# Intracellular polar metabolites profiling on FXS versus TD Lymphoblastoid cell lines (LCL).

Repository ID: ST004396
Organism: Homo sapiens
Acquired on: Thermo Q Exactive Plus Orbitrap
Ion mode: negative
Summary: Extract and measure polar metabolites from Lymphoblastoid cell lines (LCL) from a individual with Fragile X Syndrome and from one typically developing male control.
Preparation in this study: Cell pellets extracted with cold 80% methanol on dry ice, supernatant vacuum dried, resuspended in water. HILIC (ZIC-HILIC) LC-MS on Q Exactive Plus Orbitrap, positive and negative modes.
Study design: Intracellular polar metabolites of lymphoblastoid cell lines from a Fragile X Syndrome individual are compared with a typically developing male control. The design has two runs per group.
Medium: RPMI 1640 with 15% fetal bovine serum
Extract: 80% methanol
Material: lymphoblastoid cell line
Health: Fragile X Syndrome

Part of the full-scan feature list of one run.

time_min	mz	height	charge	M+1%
7.64	165.836	5.4e5	-	-
7.64	163.839	5.3e5	-	-
7.66	157.122	5.2e6	-	-
7.66	215.032	1.3e6	1	7
7.69	169.833	1.0e6	-	-
7.69	197.807	1.0e6	-	-
7.69	167.836	9.3e5	-	-
7.69	195.810	7.1e5	-	-
7.69	171.831	4.9e5	-	-
7.69	199.804	4.9e5	-	-
7.71	122.024	2.7e7	-	-
7.71	128.034	9.2e5	-	-
7.71	84.008	6.4e5	-	-
7.71	120.056	5.9e5	-	-
7.71	171.067	5.5e5	-	-
7.71	130.040	4.3e5	-	-
7.74	73.028	4.6e5	-	-
7.76	130.050	5.0e5	-	-
7.76	122.035	4.1e5	-	-
7.81	121.028	6.4e5	-	-
7.83	118.050	9.5e5	1	5
7.83	88.039	9.5e5	-	-
7.86	195.050	2.6e6	1	7
7.88	130.061	6.2e5	-	-
7.90	130.050	3.6e6	1	5
7.90	139.983	1.3e6	-	-
7.90	165.039	4.7e5	-	-
7.93	89.023	1.0e7	-	-
7.93	123.044	1.0e6	-	-
7.93	154.061	6.2e5	-	-
7.93	171.005	4.8e5	-	-
7.95	88.039	2.4e6	1	3
7.95	109.039	1.5e6	-	-
7.95	131.035	6.1e5	-	-
8.00	121.028	7.2e5	1	8
8.05	165.018	7.4e5	-	-
8.05	84.008	6.2e5	-	-
8.05	346.056	1.1e6	1	11
8.09	145.061	1.6e7	-	-
8.09	157.122	5.9e6	-	-
8.09	165.018	2.6e6	-	-
8.09	88.039	1.1e6	-	-
8.09	83.024	1.0e6	-	-
8.09	82.028	5.0e5	-	-
8.09	131.035	4.7e5	-	-
8.09	75.007	4.2e5	-	-
8.12	127.050	8.4e5	-	-
8.12	130.086	4.0e5	-	-
8.14	94.979	2.3e6	-	-
8.16	121.028	1.9e6	1	8
8.16	124.001	5.2e5	-	-
8.17	540.054	2.1e6	1	17
8.17	662.103	1.4e6	1	30
8.19	165.018	4.0e6	1	9
8.19	218.067	3.7e6	1	10
8.21	124.006	8.1e7	1	0
8.21	145.061	2.6e7	1	5
8.21	157.122	6.7e6	-	-
8.21	249.022	3.5e6	-	-
8.21	125.009	1.8e6	-	-
8.21	131.045	1.7e6	-	-
8.21	129.091	1.5e6	-	-
8.21	108.011	1.1e6	-	-
8.21	79.956	1.1e6	-	-
8.21	123.044	1.1e6	-	-
8.21	121.040	1.0e6	-	-
8.24	128.034	4.4e6	-	-
8.24	83.024	9.1e5	-	-
8.24	130.040	6.2e5	-	-
8.24	125.006	6.1e5	-	-
8.28	107.035	3.0e6	-	-
8.28	132.056	1.6e6	1	9
8.28	109.039	1.3e6	-	-
8.28	131.035	7.3e5	-	-
8.31	118.040	6.2e5	-	-
8.33	157.122	6.0e6	-	-
8.33	89.023	5.7e6	-	-
8.35	131.045	4.2e6	1	5
8.35	466.124	2.2e6	1	16
8.35	161.045	1.5e6	1	7
8.35	88.039	8.6e5	-	-
8.35	113.034	4.7e5	-	-
8.36	271.004	8.1e5	1	5
8.38	73.028	4.3e5	-	-
8.40	96.968	2.0e6	-	-
8.40	188.056	2.0e6	1	9
8.43	89.023	5.9e6	-	-
8.43	84.008	5.7e5	-	-
8.45	94.979	2.3e6	-	-
8.45	431.091	1.5e6	1	14
8.45	204.051	4.2e5	-	-
8.52	306.077	2.5e7	1	10
8.52	96.968	1.9e6	-	-
8.52	328.059	4.4e5	1	14
8.55	74.023	9.1e5	-	-
8.59	89.023	5.2e6	-	-
8.59	84.008	5.9e5	-	-
8.59	146.038	5.6e5	-	-
8.62	74.023	1.2e6	-	-
8.62	123.044	1.0e6	-	-
